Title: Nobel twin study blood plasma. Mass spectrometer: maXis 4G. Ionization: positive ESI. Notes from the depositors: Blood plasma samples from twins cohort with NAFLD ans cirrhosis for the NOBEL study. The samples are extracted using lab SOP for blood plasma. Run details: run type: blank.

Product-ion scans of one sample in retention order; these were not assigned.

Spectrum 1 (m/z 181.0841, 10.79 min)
mz:97.9472; i:13
mz:97.9713; i:11
mz:110.9543; i:9
mz:112.9572; i:9
mz:122.0017; i:17
mz:123.0370; i:12
mz:123.0819; i:32
mz:139.9276; i:8
mz:140.9545; i:17
mz:141.9204; i:12
mz:148.9753; i:10
mz:153.9564; i:16
mz:157.9347; i:13
mz:158.9758; i:15
mz:159.9539; i:12
mz:162.0892; i:12
mz:165.0835; i:20
mz:165.9704; i:9
mz:177.9516; i:16
mz:181.0843; i:100

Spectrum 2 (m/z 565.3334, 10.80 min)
mz:85.1007; i:18
mz:138.1007; i:13
mz:149.1329; i:12
mz:181.0540; i:12
mz:211.0974; i:15
mz:232.0583; i:10
mz:240.8719; i:13
mz:281.0079; i:11
mz:310.3173; i:13
mz:321.0826; i:11
mz:347.1836; i:12
mz:355.3688; i:12
mz:379.2523; i:11
mz:393.2970; i:15
mz:399.7780; i:10
mz:435.3408; i:11
mz:436.2979; i:15
mz:453.6918; i:12
mz:463.3727; i:11
mz:471.1502; i:11
mz:478.3265; i:12
mz:492.2771; i:10
mz:506.3116; i:10
mz:523.4194; i:13
mz:526.2529; i:13
mz:545.0248; i:14
mz:551.5400; i:10
mz:565.3391; i:100

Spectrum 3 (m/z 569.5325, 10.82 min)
mz:76.0259; i:4
mz:85.1013; i:4
mz:115.9691; i:5
mz:119.0820; i:5
mz:131.0889; i:5
mz:150.9747; i:4
mz:176.0294; i:5
mz:195.2127; i:6
mz:199.0292; i:6
mz:203.1389; i:6
mz:274.0125; i:5
mz:303.0058; i:5
mz:309.1353; i:6
mz:317.2308; i:5
mz:317.2933; i:5
mz:321.2774; i:6
mz:365.1319; i:5
mz:371.2678; i:6
mz:395.7548; i:5
mz:411.2343; i:8
mz:429.0890; i:5
mz:442.1237; i:6
mz:512.7050; i:6
mz:523.7294; i:5
mz:552.5623; i:5
mz:566.3530; i:8
mz:567.3344; i:14
mz:569.5326; i:100

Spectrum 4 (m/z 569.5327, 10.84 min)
mz:83.0870; i:14
mz:99.0653; i:8
mz:119.0718; i:8
mz:119.9547; i:7
mz:175.0369; i:8
mz:183.1093; i:7
mz:244.0609; i:7
mz:252.1428; i:9
mz:299.2520; i:8
mz:305.1490; i:7
mz:305.2003; i:8
mz:306.1388; i:7
mz:342.1422; i:7
mz:353.1762; i:7
mz:393.3034; i:7
mz:404.8377; i:9
mz:406.7476; i:7
mz:408.7306; i:7
mz:433.1589; i:9
mz:503.3293; i:7
mz:505.2313; i:7
mz:506.7787; i:9
mz:511.3707; i:7
mz:527.9976; i:7
mz:540.9982; i:7
mz:551.5120; i:8
mz:567.3420; i:8
mz:569.5320; i:100

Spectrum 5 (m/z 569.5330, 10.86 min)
mz:129.0715; i:13
mz:131.0909; i:12
mz:138.9063; i:12
mz:151.0706; i:12
mz:155.0341; i:13
mz:162.0542; i:14
mz:171.0901; i:13
mz:179.0701; i:13
mz:184.9882; i:16
mz:195.0649; i:12
mz:195.1401; i:14
mz:221.1227; i:14
mz:237.1492; i:17
mz:241.9941; i:12
mz:281.0953; i:20
mz:291.1676; i:14
mz:314.3198; i:17
mz:322.7538; i:14
mz:327.3347; i:14
mz:383.8641; i:12
mz:386.1273; i:13
mz:407.7574; i:14
mz:409.2646; i:16
mz:451.2088; i:13
mz:478.3277; i:33
mz:566.3317; i:22
mz:567.3202; i:19
mz:569.5333; i:100

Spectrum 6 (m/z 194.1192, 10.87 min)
mz:83.9290; i:10
mz:108.0422; i:9
mz:109.0670; i:14
mz:135.0489; i:36
mz:142.0762; i:7
mz:144.9806; i:11
mz:151.9392; i:13
mz:154.9705; i:17
mz:159.9693; i:6
mz:165.9783; i:10
mz:169.9635; i:14
mz:172.9612; i:11
mz:178.9939; i:11
mz:187.9658; i:7
mz:194.1199; i:100

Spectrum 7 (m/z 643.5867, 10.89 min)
mz:80.9481; i:19
mz:97.0708; i:19
mz:121.0147; i:100
mz:136.9731; i:18
mz:137.0124; i:32
mz:153.0075; i:49
mz:155.0209; i:31
mz:167.0620; i:17
mz:171.0128; i:45
mz:172.0162; i:25
mz:205.0892; i:17
mz:205.1996; i:17
mz:258.0317; i:19
mz:276.0509; i:15
mz:308.9084; i:21
mz:333.1936; i:25
mz:337.0945; i:19
mz:341.1702; i:19
mz:373.2683; i:23
mz:386.9435; i:16
mz:391.3019; i:37
mz:395.1610; i:17
mz:440.8389; i:17
mz:443.8126; i:16
mz:456.2889; i:16
mz:609.1141; i:18
mz:613.2667; i:16
mz:643.5832; i:48

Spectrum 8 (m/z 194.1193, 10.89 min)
mz:85.9464; i:10
mz:86.0436; i:16
mz:109.9350; i:7
mz:109.9575; i:5
mz:111.9449; i:7
mz:113.9394; i:8
mz:126.9719; i:8
mz:135.0438; i:31
mz:154.9638; i:9
mz:168.9706; i:10
mz:194.1188; i:100

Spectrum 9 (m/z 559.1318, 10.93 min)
mz:127.0154; i:5
mz:133.0807; i:5
mz:135.0622; i:6
mz:171.0427; i:6
mz:179.9730; i:6
mz:184.9527; i:5
mz:195.1021; i:5
mz:211.0632; i:8
mz:212.9915; i:5
mz:224.0625; i:6
mz:225.0408; i:12
mz:253.0517; i:6
mz:270.0052; i:6
mz:283.0415; i:5
mz:284.8769; i:7
mz:287.9686; i:5
mz:333.1019; i:5
mz:352.1780; i:6
mz:370.2238; i:7
mz:371.1040; i:6
mz:373.1089; i:7
mz:374.1058; i:5
mz:428.9038; i:6
mz:429.1714; i:6
mz:442.1443; i:6
mz:478.3437; i:9
mz:556.2930; i:6
mz:559.1307; i:100

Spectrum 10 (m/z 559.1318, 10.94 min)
mz:123.0451; i:3
mz:124.0479; i:3
mz:137.0610; i:7
mz:151.0778; i:4
mz:201.1224; i:4
mz:225.0585; i:6
mz:226.0432; i:3
mz:227.0429; i:6
mz:251.9845; i:3
mz:291.0107; i:3
mz:299.0623; i:9
mz:300.0495; i:5
mz:300.1651; i:5
mz:301.0515; i:4
mz:321.2678; i:3
mz:355.0670; i:3
mz:356.0672; i:3
mz:356.3383; i:4
mz:357.0757; i:5
mz:371.1003; i:12
mz:373.1056; i:7
mz:376.0978; i:4
mz:386.9203; i:4
mz:407.9900; i:3
mz:459.3050; i:3
mz:504.2392; i:4
mz:557.2538; i:4
mz:559.1323; i:100

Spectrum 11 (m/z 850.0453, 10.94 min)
mz:95.0824; i:5
mz:146.9821; i:5
mz:173.0958; i:5
mz:184.0740; i:9
mz:245.9415; i:8
mz:246.9213; i:9
mz:257.9486; i:5
mz:266.9259; i:6
mz:273.2256; i:5
mz:299.9304; i:13
mz:315.9472; i:5
mz:319.9270; i:8
mz:333.1740; i:4
mz:359.2712; i:6
mz:369.1954; i:6
mz:397.1849; i:9
mz:460.9883; i:6
mz:478.3320; i:9
mz:501.8075; i:5
mz:502.3319; i:5
mz:675.9833; i:8
mz:765.0561; i:5
mz:807.9971; i:100
mz:809.0057; i:11
mz:809.9819; i:7
mz:840.0332; i:4
mz:846.3239; i:6
mz:850.0559; i:9

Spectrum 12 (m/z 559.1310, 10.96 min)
mz:124.0828; i:1
mz:177.0903; i:1
mz:207.0328; i:1
mz:208.0342; i:2
mz:225.0532; i:2
mz:225.9253; i:2
mz:228.0453; i:2
mz:267.0901; i:1
mz:269.0014; i:2
mz:271.0078; i:1
mz:275.8344; i:2
mz:287.0085; i:3
mz:297.0701; i:2
mz:302.0540; i:2
mz:357.0703; i:4
mz:363.2178; i:2
mz:371.1014; i:2
mz:372.0958; i:2
mz:373.1044; i:6
mz:374.0913; i:2
mz:382.6808; i:1
mz:393.7394; i:1
mz:412.2102; i:2
mz:516.3429; i:1
mz:534.0359; i:2
mz:539.4749; i:1
mz:557.2927; i:2
mz:559.1320; i:100
